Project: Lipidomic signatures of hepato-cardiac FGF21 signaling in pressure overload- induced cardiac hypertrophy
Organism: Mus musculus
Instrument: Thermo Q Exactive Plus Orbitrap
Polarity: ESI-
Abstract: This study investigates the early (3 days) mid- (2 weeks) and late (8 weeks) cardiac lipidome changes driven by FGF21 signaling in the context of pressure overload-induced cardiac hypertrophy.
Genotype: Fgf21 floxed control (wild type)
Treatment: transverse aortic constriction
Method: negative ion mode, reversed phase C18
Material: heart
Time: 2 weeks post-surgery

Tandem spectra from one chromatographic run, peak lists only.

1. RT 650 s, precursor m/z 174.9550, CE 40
118.965/0.51 146.960/1.00 154.991/0.11 174.955/0.07

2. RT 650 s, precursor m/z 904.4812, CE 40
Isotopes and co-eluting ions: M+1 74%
78.958/1.00 99.924/0.23 115.919/0.26 152.995/0.09 179.891/0.23 196.037/0.09 196.894/0.34 217.082/0.09 297.280/0.29 560.248/0.14 844.437/0.14 886.479/0.20 904.483/0.56

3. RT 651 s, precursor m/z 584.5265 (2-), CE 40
90.019/0.13 242.725/0.16 280.266/0.19 287.386/0.15 324.332/0.15 375.785/0.17 518.615/0.17 538.520/1.00 981.250/0.18 1021.019/0.17

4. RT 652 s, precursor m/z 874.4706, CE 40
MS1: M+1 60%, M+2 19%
78.957/1.00 99.924/0.31 114.948/0.06 115.919/0.16 141.959/0.08 179.891/0.33 180.899/0.11 196.894/0.49 267.269/0.19 403.263/0.12 530.235/0.27 814.427/0.17 856.462/0.15 874.471/0.40

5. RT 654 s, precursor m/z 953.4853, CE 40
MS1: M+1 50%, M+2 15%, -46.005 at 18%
78.957/1.00 155.902/0.07 187.891/0.07 196.038/0.16 270.966/0.09 286.695/0.06 288.974/0.06 297.280/0.12 553.261/0.17 569.252/0.10 597.254/0.38 627.203/0.10 694.252/0.06 861.482/0.15

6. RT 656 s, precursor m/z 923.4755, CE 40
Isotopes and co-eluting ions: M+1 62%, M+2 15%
78.958/1.00 139.907/0.10 155.902/0.11 170.889/0.07 187.891/0.10 270.966/0.06 364.087/0.05 464.317/0.10 465.314/0.06 521.236/0.13 523.247/0.16 539.245/0.23 567.238/0.57 831.465/0.20

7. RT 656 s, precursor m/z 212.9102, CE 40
68.994/0.04 112.984/0.04 116.995/0.05 118.923/1.00 144.989/0.04 152.995/0.02 164.996/0.04 172.986/0.03 173.002/0.04 192.990/0.13 193.008/0.04 197.992/0.02 212.911/0.28

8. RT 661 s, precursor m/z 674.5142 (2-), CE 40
140.010/0.03 255.233/1.00 418.272/0.03 436.282/0.06 674.514/0.46 896.084/0.02

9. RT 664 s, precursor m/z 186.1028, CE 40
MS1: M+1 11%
54.972/0.02 92.994/0.02 97.930/0.03 99.924/0.07 115.920/0.12 116.994/0.05 125.095/0.02 127.888/0.04 145.076/0.06 151.953/0.02 166.991/0.03 170.071/0.20 177.799/0.02 186.103/1.00

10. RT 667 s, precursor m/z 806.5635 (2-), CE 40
255.234/0.08 281.249/0.07 282.252/0.07 284.246/0.08 297.280/0.28 298.283/0.32 299.287/0.10 327.234/0.24 328.236/0.37 329.243/0.16 496.337/0.07 746.567/0.27 806.564/1.00 1574.252/0.10

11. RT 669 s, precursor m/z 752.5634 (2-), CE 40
115.919/0.03 121.175/0.03 140.011/0.07 224.176/0.03 303.232/0.05 304.236/0.05 305.238/0.03 316.171/0.03 331.265/0.86 332.269/0.03 420.289/0.05 438.300/0.15 752.560/1.00 781.394/0.03

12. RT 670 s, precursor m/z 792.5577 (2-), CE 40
140.010/0.11 255.233/0.25 256.237/0.12 257.239/0.06 269.249/0.05 281.250/0.06 282.254/0.12 283.263/0.48 285.259/0.09 329.249/0.80 480.312/0.07 731.583/0.07 732.583/0.77 792.556/1.00
